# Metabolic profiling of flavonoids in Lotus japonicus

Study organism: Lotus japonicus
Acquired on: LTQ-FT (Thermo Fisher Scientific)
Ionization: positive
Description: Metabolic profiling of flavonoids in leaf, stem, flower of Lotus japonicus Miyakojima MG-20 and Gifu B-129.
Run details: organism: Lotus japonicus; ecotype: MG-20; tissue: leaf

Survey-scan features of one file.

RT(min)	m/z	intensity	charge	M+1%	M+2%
0.04	478.988	3.5e4	-	-	-
0.14	235.180	1.3e4	-	-	-
0.17	304.640	1.3e4	-	-	-
0.18	266.232	3.9e4	-	-	-
0.21	405.208	1.3e4	-	-	-
0.22	810.392	6.8e4	-	-	-
0.23	304.640	1.4e4	-	-	-
0.23	235.180	1.3e4	-	-	-
0.25	249.206	5.0e4	1	18	-
0.26	266.232	4.2e4	-	-	-
0.27	250.211	5.0e4	-	-	-
0.27	377.042	4.6e4	-	-	-
0.32	266.232	3.9e4	-	-	-
0.35	380.030	7.5e4	-	-	-
0.37	378.035	5.9e4	-	-	-
0.40	1103.661	2.2e4	-	-	-
0.40	304.640	1.3e4	-	-	-
0.42	271.188	3.1e4	1	22	-
0.42	380.032	1.9e4	-	-	-
0.43	570.321	3.8e4	-	-	-
0.45	266.232	4.7e4	-	-	-
0.49	611.291	2.9e4	-	-	-
0.50	378.035	6.0e4	-	-	-
0.51	271.188	3.8e4	-	-	-
0.53	304.640	1.5e4	-	-	-
0.56	266.232	4.3e4	-	-	-
0.59	550.848	1.8e4	-	-	-
0.61	235.180	1.4e4	-	-	-
0.61	1118.679	1.4e4	-	-	-
0.63	207.156	9.3e4	-	-	-
0.67	271.188	3.6e4	-	-	-
0.67	235.180	1.6e4	-	-	-
0.68	378.035	6.2e4	-	-	-
0.68	249.206	4.8e4	-	-	-
0.70	304.640	1.4e4	2	37	-
0.76	1101.655	2.1e4	-	-	-
0.77	380.034	7.7e4	-	-	-
0.79	266.232	4.2e4	-	-	-
0.79	540.946	1.4e4	-	-	-
0.82	810.392	8.7e4	-	-	-
